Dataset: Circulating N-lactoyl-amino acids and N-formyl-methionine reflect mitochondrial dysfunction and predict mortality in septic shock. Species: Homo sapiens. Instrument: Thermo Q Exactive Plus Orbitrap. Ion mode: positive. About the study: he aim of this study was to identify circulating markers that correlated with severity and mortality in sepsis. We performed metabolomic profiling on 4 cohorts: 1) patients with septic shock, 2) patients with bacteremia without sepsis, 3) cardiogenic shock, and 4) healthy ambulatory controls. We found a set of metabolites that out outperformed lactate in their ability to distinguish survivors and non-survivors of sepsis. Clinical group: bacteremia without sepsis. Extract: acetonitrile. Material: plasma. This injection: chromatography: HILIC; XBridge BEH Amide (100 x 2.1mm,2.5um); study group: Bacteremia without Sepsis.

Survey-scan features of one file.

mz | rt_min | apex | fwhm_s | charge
114.734 | 3.25 | 2.9e5 | 8 | -
113.404 | 3.25 | 2.6e5 | 14 | -
104.107 | 3.25 | 1.8e5 | 8 | -
208.072 | 3.25 | 1.3e5 | 9 | -
111.092 | 3.25 | 1.2e5 | 101 | -
230.140 | 3.25 | 1.0e5 | 61 | -
274.201 | 3.25 | 9.8e4 | 12 | -
72.044 | 3.25 | 9.7e4 | 11 | -
259.092 | 3.25 | 8.8e4 | 8 | -
302.196 | 3.25 | 8.0e4 | 11 | -
118.086 | 3.27 | 1.2e6 | 47 | -
332.243 | 3.27 | 6.3e5 | 11 | 1
213.135 | 3.27 | 4.0e5 | 7 | -
716.434 | 3.27 | 3.7e5 | 12 | 2
258.108 | 3.27 | 2.9e5 | 11 | -
111.055 | 3.27 | 2.0e5 | 52 | -
155.093 | 3.27 | 1.8e5 | 9 | -
651.398 | 3.27 | 1.8e5 | 14 | -
358.258 | 3.27 | 1.7e5 | 12 | -
512.986 | 3.27 | 1.5e5 | 8 | 3
468.959 | 3.27 | 1.1e5 | 11 | 3
256.821 | 3.27 | 8.7e4 | 14 | -
163.087 | 3.27 | 8.0e4 | 15 | -
124.087 | 3.29 | 4.4e5 | 86 | -
694.422 | 3.29 | 3.7e5 | 12 | -
99.043 | 3.29 | 2.9e5 | 11 | -
279.131 | 3.29 | 2.5e5 | 7 | -
738.447 | 3.29 | 2.4e5 | 11 | 1
498.310 | 3.29 | 1.6e5 | 12 | -
760.461 | 3.29 | 1.2e5 | 13 | 2
79.228 | 3.29 | 8.3e4 | 7 | -
92.037 | 3.29 | 7.9e4 | 11 | -
86.071 | 3.31 | 3.0e5 | 8 | -
114.058 | 3.33 | 7.7e5 | 9 | -
284.186 | 3.33 | 1.7e5 | 13 | -
330.227 | 3.33 | 1.7e5 | 16 | -
527.661 | 3.33 | 1.1e5 | 17 | -
875.072 | 3.33 | 1.0e5 | 27 | -
79.006 | 3.33 | 7.2e4 | 8 | -
498.644 | 3.35 | 1.2e5 | 17 | -
122.096 | 3.37 | 1.1e5 | 14 | -
115.050 | 3.39 | 1.1e6 | 5 | -
175.071 | 3.39 | 2.1e5 | 9 | -
312.130 | 3.41 | 6.2e5 | 10 | 1
180.088 | 3.41 | 2.1e5 | 10 | -
167.045 | 3.41 | 1.4e5 | 7 | -
157.061 | 3.41 | 1.1e5 | 10 | -
243.127 | 3.41 | 6.6e4 | 9 | -
229.082 | 3.43 | 1.8e5 | 10 | -
142.086 | 3.43 | 1.7e5 | 10 | -
133.050 | 3.43 | 1.3e5 | 10 | -
272.186 | 3.43 | 1.1e5 | 10 | -
156.077 | 3.43 | 9.8e4 | 9 | -
240.071 | 3.43 | 9.5e4 | 20 | -
426.321 | 3.43 | 9.4e4 | 25 | 1
211.071 | 3.43 | 7.9e4 | 9 | -
432.311 | 3.43 | 6.8e4 | 10 | -
195.121 | 3.43 | 4.4e4 | 18 | -
486.249 | 3.45 | 4.2e5 | 10 | 1
175.054 | 3.45 | 2.4e5 | 11 | -
367.223 | 3.45 | 1.4e5 | 10 | 1
160.133 | 3.45 | 1.3e5 | 10 | -
83.086 | 3.45 | 9.0e4 | 5 | -
152.057 | 3.45 | 8.6e4 | 9 | -
114.128 | 3.45 | 8.5e4 | 8 | -
97.028 | 3.45 | 8.5e4 | 10 | -
251.103 | 3.45 | 8.4e4 | 9 | -
328.212 | 3.45 | 7.1e4 | 12 | -
121.040 | 3.45 | 4.4e4 | 13 | -
116.107 | 3.47 | 1.1e6 | 6 | -
265.159 | 3.47 | 7.9e5 | 10 | 1
181.061 | 3.47 | 6.1e5 | 11 | 1
125.164 | 3.47 | 4.9e5 | 5 | -
179.147 | 3.47 | 1.5e5 | 4 | -
140.034 | 3.47 | 4.9e4 | 8 | -
222.097 | 3.47 | 4.7e4 | 8 | -
135.055 | 3.47 | 4.4e4 | 9 | -
259.093 | 3.49 | 2.7e5 | 9 | 1
139.050 | 3.49 | 2.6e5 | 9 | -
122.024 | 3.49 | 8.1e4 | 9 | -
159.051 | 3.49 | 6.0e4 | 9 | -
224.128 | 3.49 | 5.3e4 | 11 | -
343.006 | 3.49 | 5.2e4 | 36 | -
557.345 | 3.49 | 4.8e4 | 9 | -
119.126 | 3.49 | 4.2e4 | 26 | -
219.076 | 3.51 | 2.1e5 | 11 | 1
223.071 | 3.51 | 9.0e4 | 8 | -
206.102 | 3.51 | 6.1e4 | 9 | -
345.002 | 3.51 | 4.7e4 | 34 | -
377.146 | 3.53 | 5.3e5 | 9 | 1
102.128 | 3.53 | 2.5e5 | 14 | -
121.065 | 3.53 | 2.1e5 | 5 | -
150.113 | 3.55 | 4.3e5 | 8 | -
163.042 | 3.55 | 4.1e5 | 9 | 1
126.066 | 3.55 | 3.8e5 | 8 | -
298.115 | 3.55 | 2.9e5 | 10 | 1
603.293 | 3.55 | 1.7e5 | 6 | -
472.197 | 3.55 | 1.4e5 | 15 | 1
621.304 | 3.55 | 1.3e5 | 6 | 1
133.032 | 3.55 | 9.6e4 | 10 | -
303.086 | 3.55 | 4.6e4 | 9 | -
91.054 | 3.58 | 2.1e5 | 11 | -
83.049 | 3.58 | 1.3e5 | 16 | -
154.072 | 3.58 | 1.1e5 | 11 | -
244.093 | 3.58 | 9.4e4 | 9 | -
158.118 | 3.58 | 9.1e4 | 11 | -
583.255 | 3.58 | 7.8e4 | 6 | -
105.090 | 3.58 | 5.3e4 | 25 | -
112.051 | 3.60 | 9.3e5 | 8 | 1
227.175 | 3.60 | 2.7e5 | 6 | -
579.293 | 3.60 | 8.3e4 | 4 | -
185.092 | 3.60 | 8.0e4 | 19 | -
597.303 | 3.60 | 7.6e4 | 4 | -
169.134 | 3.60 | 7.1e4 | 13 | -
279.134 | 3.60 | 4.6e4 | 8 | -
130.050 | 3.62 | 9.7e5 | 10 | -
339.048 | 3.62 | 2.1e5 | 21 | -
259.104 | 3.62 | 2.1e5 | 9 | -
182.067 | 3.62 | 1.8e5 | 9 | -
447.051 | 3.62 | 1.3e5 | 21 | -
192.069 | 3.62 | 1.3e5 | 14 | -
341.045 | 3.62 | 1.1e5 | 20 | -
872.076 | 3.62 | 1.0e5 | 26 | -
79.672 | 3.62 | 9.9e4 | 16 | -
78.784 | 3.62 | 9.8e4 | 19 | -
337.051 | 3.62 | 9.4e4 | 22 | -
311.548 | 3.62 | 8.2e4 | 15 | -
127.075 | 3.62 | 7.4e4 | 7 | -
365.550 | 3.62 | 6.3e4 | 7 | -
206.045 | 3.62 | 5.9e4 | 6 | -
129.055 | 3.62 | 5.4e4 | 15 | -
448.124 | 3.62 | 5.1e4 | 19 | -
167.092 | 3.62 | 5.1e4 | 10 | -
394.047 | 3.62 | 4.9e4 | 21 | -
110.035 | 3.62 | 4.6e4 | 7 | -
197.129 | 3.62 | 4.4e4 | 7 | -
528.263 | 3.64 | 3.3e5 | 5 | -
344.041 | 3.64 | 2.6e5 | 22 | -
245.150 | 3.64 | 2.4e5 | 6 | -
510.252 | 3.64 | 2.2e5 | 5 | -
158.081 | 3.64 | 1.8e5 | 22 | -
509.335 | 3.64 | 1.7e5 | 5 | -
545.289 | 3.64 | 1.2e5 | 4 | -
147.065 | 3.64 | 1.1e5 | 14 | -
283.008 | 3.64 | 1.1e5 | 9 | -
656.069 | 3.64 | 8.8e4 | 14 | -
876.070 | 3.64 | 8.5e4 | 22 | -
443.057 | 3.64 | 5.9e4 | 17 | -
216.098 | 3.64 | 5.7e4 | 6 | -
150.058 | 3.64 | 5.5e4 | 16 | -
209.092 | 3.64 | 5.3e4 | 15 | -
177.102 | 3.64 | 5.2e4 | 26 | -
310.550 | 3.64 | 4.6e4 | 21 | -
547.305 | 3.66 | 1.1e6 | 6 | 1
414.300 | 3.66 | 9.1e5 | 7 | 1
432.311 | 3.66 | 4.3e5 | 6 | 1
449.337 | 3.66 | 2.9e5 | 6 | 1
332.243 | 3.66 | 1.1e5 | 10 | -
285.006 | 3.66 | 1.1e5 | 7 | -
454.293 | 3.66 | 9.3e4 | 5 | -
207.113 | 3.66 | 9.2e4 | 13 | -
234.040 | 3.66 | 7.4e4 | 20 | -
301.139 | 3.66 | 7.2e4 | 9 | -
478.197 | 3.66 | 6.4e4 | 9 | -
312.547 | 3.66 | 5.6e4 | 21 | -
100.051 | 3.68 | 7.8e5 | 9 | -
158.154 | 3.68 | 4.4e5 | 5 | -
319.165 | 3.68 | 1.8e5 | 9 | -
630.421 | 3.68 | 1.4e5 | 7 | 1
190.098 | 3.68 | 1.1e5 | 4 | -
603.064 | 3.68 | 1.1e5 | 25 | 1
383.331 | 3.68 | 9.4e4 | 7 | -
181.072 | 3.68 | 6.0e4 | 11 | -
199.083 | 3.68 | 5.3e4 | 10 | -
421.548 | 3.68 | 4.4e4 | 9 | -
254.102 | 3.68 | 4.3e4 | 12 | -
247.108 | 3.70 | 9.4e5 | 6 | 1
95.013 | 3.70 | 8.4e5 | 6 | -
83.060 | 3.70 | 2.7e5 | 31 | -
171.076 | 3.70 | 2.3e5 | 7 | -
412.306 | 3.70 | 1.9e5 | 6 | -
148.043 | 3.70 | 1.8e5 | 7 | -
219.113 | 3.70 | 1.5e5 | 7 | -
873.075 | 3.70 | 1.3e5 | 21 | -
548.212 | 3.70 | 1.1e5 | 5 | -
392.050 | 3.70 | 7.3e4 | 12 | -
88.064 | 3.70 | 7.2e4 | 27 | -
871.078 | 3.70 | 6.8e4 | 22 | -
202.053 | 3.70 | 6.7e4 | 10 | -
123.092 | 3.70 | 4.9e4 | 6 | -
279.232 | 3.70 | 4.3e4 | 14 | -
448.051 | 3.72 | 1.2e6 | 22 | -
153.055 | 3.72 | 1.2e6 | 5 | 1
342.044 | 3.72 | 1.1e6 | 22 | -
499.056 | 3.72 | 1.1e6 | 11 | -
391.053 | 3.72 | 1.1e6 | 21 | -
177.044 | 3.72 | 1.0e6 | 21 | -
179.041 | 3.72 | 9.6e5 | 22 | -
129.066 | 3.72 | 9.4e5 | 7 | 1
501.053 | 3.72 | 9.3e5 | 11 | -
